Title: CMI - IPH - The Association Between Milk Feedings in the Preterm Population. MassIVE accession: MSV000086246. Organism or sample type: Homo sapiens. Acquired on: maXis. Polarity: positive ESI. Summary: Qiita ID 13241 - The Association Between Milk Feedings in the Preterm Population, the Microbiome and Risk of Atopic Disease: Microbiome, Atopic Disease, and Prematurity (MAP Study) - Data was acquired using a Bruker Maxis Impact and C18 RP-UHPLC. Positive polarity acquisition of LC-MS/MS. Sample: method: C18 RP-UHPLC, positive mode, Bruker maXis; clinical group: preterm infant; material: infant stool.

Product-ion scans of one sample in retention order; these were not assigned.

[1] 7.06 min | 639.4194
89.0621:2; 123.0463:1; 133.0892:2; 137.0596:1; 177.1151:1; 184.0780:2; 295.1607:1; 323.1542:1; 337.1122:1; 407.2175:1; 636.3948:1; 636.8900:1; 637.3939:1; 639.4227:100

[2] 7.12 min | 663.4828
89.0632:1; 121.0679:1; 123.0434:2; 133.0901:2; 135.0833:1; 184.0770:7; 261.2281:1; 365.1452:9; 366.1488:2; 371.2230:1; 661.4077:7; 661.4674:14; 661.9160:5; 663.4825:100

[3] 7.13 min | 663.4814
89.0626:1; 121.0682:1; 133.0894:1; 184.0773:3; 247.2093:1; 253.1122:1; 261.2277:1; 337.1135:1; 365.1447:6; 366.1481:1; 661.4149:4; 661.4661:15; 661.9134:2; 663.4822:100

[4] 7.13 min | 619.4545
289.9512:3; 331.9621:5; 393.9803:8; 413.9879:5; 415.9827:5; 455.9982:7; 476.0066:9; 478.0005:15; 540.0192:44; 541.0217:4; 558.0311:11; 617.3840:4; 617.4403:16; 619.4551:100

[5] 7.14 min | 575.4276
89.0619:1; 105.0364:1; 121.0680:1; 123.0454:1; 133.0890:1; 149.0629:6; 163.0780:6; 177.1176:1; 337.1160:1; 365.1465:1; 573.3574:3; 573.4117:18; 573.8608:2; 575.4268:100

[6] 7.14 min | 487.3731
89.0613:1; 97.0674:1; 121.0679:2; 133.0880:1; 149.0991:1; 175.0330:1; 179.1101:1; 181.0882:1; 223.0983:1; 365.1568:1; 419.1791:1; 485.3569:20; 487.3727:100

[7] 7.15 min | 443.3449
97.0665:1; 121.1008:1; 123.0446:1; 123.0830:1; 133.0884:1; 135.1188:1; 137.0589:1; 137.0995:1; 165.0937:1; 174.0766:1; 215.0267:1; 251.0866:1; 441.3292:18; 443.3449:100

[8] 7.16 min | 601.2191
89.0619:2; 133.0882:2; 163.0786:2; 171.0450:2; 197.0826:1; 233.0843:22; 234.0855:3; 261.1151:3; 365.1446:2; 381.1034:22; 382.1078:4; 479.1796:17; 480.1846:5; 601.2178:100

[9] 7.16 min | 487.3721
89.0628:1; 121.0683:1; 133.0890:1; 169.0925:1; 209.0830:1; 329.1637:1; 485.2890:1; 485.3574:19; 487.3728:100

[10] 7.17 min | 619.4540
289.9494:2; 331.9623:3; 351.9673:3; 393.9791:5; 413.9866:4; 415.9827:4; 455.9995:5; 476.0057:7; 478.0026:10; 540.0187:28; 541.0218:2; 558.0304:10; 617.4374:9; 619.4542:100

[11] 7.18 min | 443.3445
123.0445:1; 137.1001:1; 181.0865:1; 387.1644:1; 441.3292:14; 443.3448:100

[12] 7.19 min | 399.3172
121.0639:1; 123.0103:1; 123.0473:1; 137.0638:1; 139.0810:1; 163.0788:1; 397.3001:15; 399.3170:100

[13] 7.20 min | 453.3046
89.0627:15; 123.0422:6; 133.0889:14; 189.0471:5; 207.0578:8; 209.0827:7; 233.0742:10; 251.0864:10; 267.1250:5; 450.2961:40; 450.7939:28; 451.2993:8; 451.7981:6; 453.3031:100

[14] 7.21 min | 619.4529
331.9602:2; 351.9680:1; 393.9792:3; 413.9859:2; 415.9810:2; 455.9991:4; 457.9948:1; 476.0049:4; 477.9987:6; 540.0175:17; 541.0187:1; 558.0278:6; 617.4400:2; 619.4536:100

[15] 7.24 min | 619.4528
331.9609:1; 351.9678:1; 393.9792:1; 413.9852:1; 415.9798:1; 455.9974:1; 457.9939:1; 476.0055:2; 477.9988:3; 540.0175:9; 541.0205:1; 558.0288:3; 617.4373:1; 619.4528:100

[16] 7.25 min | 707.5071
365.1429:1; 707.5073:100

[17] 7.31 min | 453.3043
89.0622:20; 133.0879:21; 161.0652:5; 177.1168:9; 233.0742:8; 251.0877:10; 277.0988:7; 333.1897:4; 428.2783:9; 450.2952:55; 450.7967:46; 451.2924:7; 451.7974:4; 453.3025:100

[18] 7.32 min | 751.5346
751.5347:100

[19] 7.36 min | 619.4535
325.2046:1; 393.9802:1; 455.9970:1; 476.0032:1; 478.0009:1; 540.0187:3; 558.0295:1; 619.4531:100

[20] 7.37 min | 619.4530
393.9785:1; 455.9997:1; 476.0041:1; 477.9997:1; 540.0183:3; 558.0302:1; 619.4531:100

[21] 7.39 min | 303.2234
71.0156:33; 89.0258:100; 105.0368:4; 120.0919:5; 145.0894:11; 170.1149:5

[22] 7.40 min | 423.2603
134.9870:18; 152.9981:40; 162.9825:37; 180.9935:100; 181.9970:5; 199.0045:10; 237.0573:4

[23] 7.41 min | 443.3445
177.0330:1; 179.0716:7; 180.9932:2; 259.0395:7; 277.0519:1; 287.1079:2; 315.1039:9; 316.1068:1; 333.1150:5; 343.1725:2; 371.1675:2; 389.1784:10; 390.1823:1; 443.3442:100

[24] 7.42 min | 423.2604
134.9870:19; 152.9981:43; 162.9826:40; 180.9934:100; 181.9962:5; 199.0044:11; 237.0573:4

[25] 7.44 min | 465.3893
71.0881:14; 85.1030:22; 89.0630:100; 117.0942:6; 123.0854:8; 132.1061:6; 133.0894:92; 134.0913:5; 161.0687:12; 177.1163:22; 178.1183:5; 180.9936:7; 252.1709:25; 283.1796:14

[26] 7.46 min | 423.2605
89.0616:4; 133.0887:4; 134.9868:19; 152.9981:40; 162.9823:39; 180.9934:100; 181.9963:5; 199.0044:11; 237.0576:4

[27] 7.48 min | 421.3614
89.0615:4; 133.0886:5; 134.9871:17; 152.9976:43; 162.9823:37; 180.9934:100; 181.9972:4; 199.0045:12; 237.0567:4

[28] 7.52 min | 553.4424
71.0878:10; 85.1030:18; 89.0618:88; 90.0643:10; 117.0930:8; 123.0424:11; 133.0885:100; 134.0909:18; 177.1158:42; 178.1194:9; 183.2135:15; 235.1364:6; 371.2318:9; 551.3683:7

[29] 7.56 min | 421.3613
85.1043:4; 89.0620:23; 106.9910:4; 133.0885:13; 134.9870:18; 152.9977:45; 154.0004:3; 162.9823:43; 177.1177:4; 180.9933:100; 181.9975:5; 199.0041:13; 237.0553:5; 239.1525:3

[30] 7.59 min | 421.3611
71.0891:6; 85.1037:10; 89.0619:28; 109.1030:5; 133.0883:38; 134.9851:18; 149.0590:6; 152.9979:40; 162.9818:58; 177.1149:6; 180.9924:100; 193.0884:6; 199.0038:12; 239.1493:5

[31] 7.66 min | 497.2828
123.0452:47; 133.0886:37; 137.0590:29; 137.0979:17; 139.0126:22; 177.0893:18; 181.0870:36; 191.0675:19; 285.1761:16; 311.1568:17; 441.2179:20; 441.3320:26; 495.3428:18; 497.2831:100

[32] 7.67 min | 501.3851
95.0865:1; 109.0662:1; 123.0435:2; 123.0851:2; 137.0601:2; 165.0557:1; 181.0853:2; 193.0177:2; 195.1018:2; 197.0776:1; 237.1157:2; 499.2622:2; 499.3859:11; 501.3865:100

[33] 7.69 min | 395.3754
81.0711:25; 95.0874:34; 105.0725:34; 109.1036:24; 131.0880:30; 133.1035:53; 145.1037:97; 147.1192:61; 157.1041:29; 159.1200:100; 173.1356:28; 185.1358:20; 199.1510:19; 395.3737:58

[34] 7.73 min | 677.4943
123.0429:1; 137.0979:1; 195.1038:1; 197.0824:1; 209.0811:2; 255.1217:2; 329.1651:1; 337.1117:12; 338.1143:2; 355.2905:2; 365.1434:20; 366.1471:7; 675.4677:1; 677.4938:100

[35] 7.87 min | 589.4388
123.0433:2; 393.3592:3; 411.3695:100; 412.3733:25; 413.3751:3; 429.3815:5; 589.4402:31

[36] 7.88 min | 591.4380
157.1045:2; 411.3698:100; 412.3738:33; 413.3760:5; 429.3801:3; 589.4410:19

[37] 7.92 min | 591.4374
123.0443:7; 137.0594:3; 165.0916:3; 195.1028:3; 253.2033:3; 329.1661:2; 333.2852:2; 337.1088:3; 393.3574:2; 411.3708:100; 412.3739:38; 413.3737:5; 430.3846:2; 589.4414:34

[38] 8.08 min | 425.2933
109.1040:7; 121.1048:8; 123.0427:12; 137.0567:7; 147.1205:5; 163.0782:12; 163.1161:5; 169.1055:5; 171.0370:5; 180.9952:8; 181.0865:7; 189.1655:5; 293.1439:5; 425.2947:100

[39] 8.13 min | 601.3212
179.0709:16; 259.0385:21; 315.1022:44; 316.1060:8; 443.1869:5; 471.1839:13; 499.2521:15; 500.2564:5; 501.2675:6; 527.2471:20; 528.2493:6; 545.2575:15; 546.2609:6; 601.3216:100

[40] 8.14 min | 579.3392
152.9973:8; 162.9809:13; 180.9922:61; 191.0141:6; 199.0030:8; 216.9939:13; 219.0080:13; 235.0042:41; 237.0559:8; 244.9884:28; 262.9994:100; 264.0021:10; 319.0622:14; 393.1365:6

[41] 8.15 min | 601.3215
179.0706:16; 259.0383:23; 315.1017:49; 316.1051:8; 443.1882:7; 471.1826:9; 499.2521:18; 500.2547:5; 501.2655:5; 527.2459:22; 528.2485:6; 545.2577:17; 546.2628:5; 601.3209:100

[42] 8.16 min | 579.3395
152.9968:6; 162.9815:11; 180.9926:49; 199.0037:6; 216.9936:13; 219.0085:9; 235.0037:42; 237.0553:7; 244.9879:21; 262.9991:100; 264.0025:8; 291.0685:4; 319.0624:13; 449.2003:6

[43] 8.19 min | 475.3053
107.0909:7; 123.0442:12; 124.0469:7; 181.0891:7; 197.0813:18; 251.0496:86; 252.0550:12; 307.1146:100; 308.1191:28; 363.1770:90; 364.1807:35; 419.2364:11; 473.3293:8; 475.3063:7

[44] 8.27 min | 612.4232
123.0443:9; 165.0546:5; 181.0854:14; 197.0828:8; 209.0822:7; 237.1127:5; 253.1453:4; 283.2672:5; 295.1177:4; 295.1512:5; 337.1078:5; 563.3810:4; 609.3445:5; 612.4222:100

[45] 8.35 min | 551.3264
109.1035:5; 123.0423:6; 123.0811:8; 197.0822:9; 223.0669:7; 237.1145:5; 251.1276:5; 299.0693:8; 449.2598:12; 451.2747:5; 477.2512:11; 478.2592:8; 495.2667:5; 551.3282:100

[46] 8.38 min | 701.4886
123.0428:17; 123.0826:6; 137.0589:12; 181.0862:10; 184.0759:7; 209.0797:9; 235.1322:6; 237.1102:9; 253.1446:6; 255.1283:9; 329.1659:6; 385.1901:10; 699.5179:7; 701.4941:100

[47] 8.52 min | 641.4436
123.0441:4; 123.0830:4; 165.0525:4; 175.1372:4; 179.1081:4; 181.0863:5; 197.0798:5; 209.0814:6; 255.1247:7; 267.1253:5; 297.1315:4; 323.1497:4; 325.1638:5; 641.4421:100

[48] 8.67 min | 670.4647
123.0431:4; 137.0602:3; 175.1348:3; 181.0863:3; 195.1007:3; 209.0796:3; 251.1284:3; 255.1247:3; 329.1619:3; 365.1424:4; 389.2639:3; 621.4274:2; 667.5232:3; 670.4646:100

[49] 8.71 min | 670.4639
117.0933:3; 123.0439:4; 137.0595:3; 157.1059:2; 181.0859:3; 195.1022:3; 197.0786:3; 209.0774:2; 233.1772:2; 237.1140:4; 329.1662:3; 447.3012:3; 563.3773:2; 670.4633:100

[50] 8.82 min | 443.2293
95.0874:5; 121.1030:4; 123.1177:4; 135.0804:3; 135.1179:4; 149.0974:4; 177.1649:5; 189.1654:3; 233.1934:4; 235.1730:6; 287.2397:11; 288.2447:3; 423.3674:4; 441.3781:100

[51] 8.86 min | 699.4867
123.0435:6; 137.0577:3; 175.1350:4; 197.0809:2; 209.0816:5; 237.1101:2; 255.1260:3; 295.1523:3; 383.1703:2; 385.1855:4; 389.2556:2; 447.2965:3; 679.4669:3; 699.4844:100

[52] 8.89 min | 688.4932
97.0658:32; 115.0779:33; 117.0928:72; 123.0433:100; 137.0576:32; 175.1348:100; 181.0853:45; 193.0868:28; 267.1247:42; 389.2611:58; 447.2959:72; 505.3372:53; 563.3832:49; 679.4645:32

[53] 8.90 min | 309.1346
60.0440:50; 95.0875:100; 99.0461:49; 116.1077:62; 123.0803:68; 163.0741:54; 181.0868:96; 251.0925:49; 309.1366:55

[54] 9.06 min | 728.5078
117.0916:3; 123.0432:4; 175.1368:2; 184.0755:6; 197.0790:2; 209.0822:2; 237.1130:3; 389.2547:3; 447.3025:2; 505.3441:3; 563.3774:3; 724.9774:2; 725.4755:2; 728.5052:100

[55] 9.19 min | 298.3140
83.0863:6; 85.1037:13; 95.0876:7; 109.1030:6; 298.3139:100

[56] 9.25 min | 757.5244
117.0924:3; 123.0433:3; 137.0574:2; 157.1232:2; 175.1338:2; 184.0756:29; 186.1245:2; 389.2562:2; 447.2979:3; 505.3465:2; 563.3828:2; 621.4259:3; 754.5052:2; 757.5275:100

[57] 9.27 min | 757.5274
117.0919:2; 123.0434:2; 175.1346:3; 184.0756:22; 195.1004:2; 197.0800:2; 209.0802:2; 389.2562:2; 447.2975:3; 505.3393:3; 563.3835:2; 737.5126:2; 754.5015:2; 757.5261:100

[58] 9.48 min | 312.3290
60.0472:4; 105.0349:13; 107.0875:4; 109.1031:4; 121.0604:4; 123.0429:9; 123.0827:6; 123.1190:4; 149.0622:20; 181.0853:18; 183.0638:7; 256.2683:6; 310.3125:26; 312.3276:100

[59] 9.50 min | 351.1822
88.0761:5; 123.0425:7; 184.0734:5; 193.0861:6; 209.0783:5; 235.1318:6; 237.1118:6; 284.2974:100; 285.3014:14; 291.1601:8; 293.1400:5; 349.1662:7; 349.2012:5; 351.1799:9

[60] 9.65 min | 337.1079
95.0864:60; 107.0864:32; 121.1014:34; 123.0807:34; 149.1313:34; 163.0724:28; 193.0863:40; 209.0793:46; 256.2692:35; 277.1475:27; 284.2967:45; 335.1824:46; 335.2241:42; 337.1080:100

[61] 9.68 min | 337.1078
109.1030:29; 121.0638:23; 121.1030:21; 128.1073:22; 142.1230:23; 156.1370:22; 193.0869:35; 209.0799:26; 256.2678:26; 277.1716:28; 279.1255:21; 284.2977:25; 335.1845:47; 337.1044:100

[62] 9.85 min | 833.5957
115.0771:50; 117.0924:100; 157.1234:37; 175.1342:59; 233.1755:41; 264.2711:55; 389.2538:70; 447.2965:97; 505.3379:68; 563.3818:70; 621.4255:61; 679.4660:60; 737.5042:49; 830.0673:39

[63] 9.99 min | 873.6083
117.0925:4; 157.1217:2; 175.1341:2; 186.1251:3; 233.1774:2; 389.2568:3; 447.2950:3; 505.3397:4; 563.3822:5; 621.4271:5; 679.4665:4; 737.5096:3; 795.5510:2; 873.6089:100

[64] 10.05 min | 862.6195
115.0766:56; 117.0925:100; 157.1221:37; 175.1348:74; 233.1756:45; 389.2536:58; 447.2978:70; 505.3374:61; 563.3804:43; 621.4228:54; 679.4629:59; 737.5110:45; 795.5496:32; 859.0867:32

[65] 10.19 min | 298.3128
85.1036:11; 95.0859:6; 97.0693:5; 102.0928:8; 111.0456:12; 113.0602:8; 123.0816:9; 123.1150:5; 125.0618:8; 130.1238:6; 137.0968:6; 177.1264:5; 193.1232:5; 298.3128:100

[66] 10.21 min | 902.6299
117.0913:3; 157.1210:2; 175.1334:4; 186.1252:4; 389.2553:4; 447.2964:5; 505.3404:4; 563.3815:4; 621.4225:5; 679.4670:4; 737.5098:5; 795.5468:4; 853.5972:3; 902.6301:100

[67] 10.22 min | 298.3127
85.1030:9; 102.0916:14; 105.0716:6; 107.0863:6; 109.0652:8; 109.1038:6; 111.0445:12; 111.0819:8; 116.1076:6; 119.0867:8; 123.0800:6; 125.0597:6; 137.0969:8; 298.3128:100

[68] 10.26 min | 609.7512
123.0420:15; 123.0812:8; 137.0581:8; 181.0839:12; 193.0843:15; 195.1003:10; 197.0784:10; 209.0827:8; 237.1103:8; 255.1187:8; 307.1516:9; 365.1420:8; 389.2565:9; 609.7482:100

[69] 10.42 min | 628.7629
123.0421:13; 137.0595:12; 175.1345:8; 181.0853:11; 195.1007:12; 209.0799:8; 237.1123:7; 253.1058:8; 255.1212:8; 329.1594:10; 389.2520:7; 447.2979:12; 505.3383:10; 628.7634:100

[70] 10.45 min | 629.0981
117.0913:8; 123.0421:12; 181.0825:8; 195.1005:8; 209.0806:9; 313.1628:7; 329.1595:9; 389.2540:8; 447.2995:9; 505.3401:10; 563.3807:9; 621.4296:9; 627.5333:9; 629.0984:100

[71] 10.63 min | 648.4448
123.0429:9; 137.0582:6; 181.0859:8; 197.0806:6; 313.1655:5; 329.1577:8; 389.2542:5; 447.2968:11; 467.3085:5; 496.3326:5; 505.3410:5; 563.3840:6; 621.4219:7; 648.4457:100

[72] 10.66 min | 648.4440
117.0918:5; 123.0420:8; 195.0994:7; 197.0795:5; 255.1222:4; 329.1605:5; 389.2525:7; 409.2681:5; 438.2921:6; 447.2969:8; 505.3432:6; 563.3784:9; 621.4207:7; 648.4448:100

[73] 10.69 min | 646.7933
117.0912:48; 123.0425:89; 181.0855:51; 197.0794:61; 255.1216:70; 313.2004:47; 329.1593:64; 341.1634:47; 380.2479:61; 447.2954:100; 496.3293:66; 505.3384:57; 563.3840:60; 621.4266:49

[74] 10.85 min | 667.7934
117.0916:3; 123.0427:6; 137.0577:4; 193.0862:3; 313.2004:3; 329.1608:3; 389.2535:5; 438.2887:5; 447.2967:6; 496.3327:4; 505.3395:4; 563.3824:3; 621.4294:4; 667.7925:100

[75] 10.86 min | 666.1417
117.0909:45; 123.0424:56; 197.0787:67; 351.2247:47; 380.2472:44; 389.2516:81; 409.2680:47; 438.2943:58; 447.2963:100; 467.3151:73; 496.3332:47; 505.3368:95; 563.3820:56; 621.4235:77

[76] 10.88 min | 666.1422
117.0929:46; 123.0432:79; 137.0575:60; 313.2018:45; 380.2481:63; 389.2540:73; 409.2693:44; 438.2902:63; 447.2979:100; 467.3138:57; 496.3339:54; 505.3422:54; 563.3818:76; 621.4205:65

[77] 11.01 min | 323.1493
121.0625:7; 123.0427:11; 123.0810:11; 165.0520:8; 183.0638:11; 193.0868:14; 205.0861:8; 209.0793:12; 235.1327:12; 251.1268:19; 277.1458:7; 321.1332:8; 321.1634:10; 323.1495:100

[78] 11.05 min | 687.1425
123.0421:5; 137.0587:5; 195.0999:4; 255.1233:6; 389.2528:5; 409.2686:5; 438.2938:6; 447.3007:7; 467.3110:6; 505.3402:6; 621.4245:4; 679.4684:4; 685.4421:10; 687.1415:100

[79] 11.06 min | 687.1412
123.0424:6; 255.1235:4; 311.1497:4; 329.1598:4; 380.2484:4; 409.2690:7; 409.7723:3; 438.2908:5; 447.2950:5; 467.3127:4; 496.3343:4; 679.4645:5; 685.4400:18; 687.1407:100

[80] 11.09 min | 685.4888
117.0928:42; 123.0423:100; 197.0807:43; 209.0811:48; 329.1585:44; 389.2545:50; 409.2660:61; 438.2922:58; 447.2984:71; 467.3121:57; 496.3345:47; 563.3834:46; 621.4226:52; 679.4678:60

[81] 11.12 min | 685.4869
117.0910:72; 123.0428:62; 137.0579:58; 181.0846:60; 389.2532:86; 409.2683:67; 438.2914:94; 447.2960:93; 467.3121:71; 496.3347:76; 505.3381:79; 563.3809:100; 621.4201:62; 679.4647:74

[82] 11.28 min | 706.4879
123.0424:10; 137.0583:7; 181.0847:8; 195.0987:6; 197.0772:5; 211.0942:5; 253.1069:4; 255.1222:7; 365.1396:7; 380.2471:5; 409.2693:6; 438.2905:7; 496.3357:6; 706.4872:100

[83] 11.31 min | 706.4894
123.0432:6; 137.0578:5; 181.0855:4; 197.0798:4; 209.0804:4; 237.1112:3; 255.1224:4; 389.2553:4; 409.2698:4; 438.2888:5; 447.2939:4; 467.3116:4; 496.3265:3; 706.4869:100

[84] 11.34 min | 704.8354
123.0427:89; 181.0855:62; 209.0797:59; 255.1205:93; 329.1589:55; 341.1583:50; 389.2559:54; 409.2654:52; 438.2885:79; 447.2954:64; 467.3100:100; 496.3354:58; 505.3407:60; 679.4673:68

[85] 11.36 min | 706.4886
123.0435:3; 365.1421:3; 380.2498:3; 389.2544:3; 409.2701:3; 438.2896:4; 447.2963:4; 467.3124:3; 496.3341:3; 554.3812:3; 563.3818:3; 621.4227:3; 679.4659:4; 706.4882:100

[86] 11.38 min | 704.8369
117.0917:59; 123.0425:70; 197.0794:56; 255.1207:50; 389.2537:93; 409.2698:77; 438.2918:81; 447.2956:100; 467.3105:70; 467.8135:60; 505.3349:60; 525.3554:55; 621.4223:56; 679.4641:86

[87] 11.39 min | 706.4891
175.1330:3; 365.1393:3; 380.2484:4; 389.2524:3; 409.2713:4; 438.2930:4; 447.2953:4; 467.3158:4; 496.3349:3; 505.3370:3; 554.3755:2; 621.4266:3; 679.4672:3; 706.4888:100

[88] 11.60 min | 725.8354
123.0421:5; 137.0583:4; 181.0850:4; 197.0782:4; 237.1102:3; 380.2498:3; 409.2696:4; 438.2878:4; 467.3100:5; 467.8116:3; 496.3339:5; 525.3513:3; 554.3714:3; 725.8344:100

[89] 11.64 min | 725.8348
123.0418:5; 137.0586:3; 255.1219:3; 380.2488:2; 409.2675:3; 438.2917:3; 438.7901:2; 447.2988:4; 467.3133:4; 467.8106:3; 496.3366:3; 525.3531:3; 621.4258:3; 725.8339:100

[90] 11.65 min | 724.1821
123.0423:100; 137.0578:66; 255.1208:69; 380.2469:94; 389.2511:80; 409.2665:100; 438.2921:89; 447.2972:95; 467.3123:90; 496.3319:86; 505.3375:58; 525.3529:97; 621.4230:79; 679.4645:95

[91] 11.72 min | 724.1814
137.0575:50; 237.1115:53; 255.1224:57; 380.2461:81; 389.2516:60; 409.2668:75; 438.2901:76; 447.2971:94; 467.3090:100; 496.3343:69; 505.3357:66; 525.3495:69; 621.4243:72; 679.4612:64

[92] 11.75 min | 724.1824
117.0916:63; 123.0418:88; 380.2473:53; 389.2543:69; 409.2689:53; 438.2924:100; 447.2946:78; 467.3108:73; 467.8096:46; 496.3337:52; 505.3338:50; 525.3546:65; 621.4208:50; 679.4620:53

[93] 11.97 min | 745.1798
123.0424:5; 137.0577:5; 181.0834:3; 197.0807:3; 209.0797:4; 380.2485:4; 409.2696:5; 438.2867:5; 447.2946:4; 496.3329:4; 496.8311:3; 525.3516:4; 737.5045:3; 745.1788:100

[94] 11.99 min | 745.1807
123.0427:5; 137.0580:3; 181.0827:3; 255.1218:4; 380.2451:4; 389.2492:3; 409.2664:3; 438.2899:3; 467.3114:4; 496.3312:4; 525.3498:3; 554.3751:3; 679.4631:3; 745.1791:100
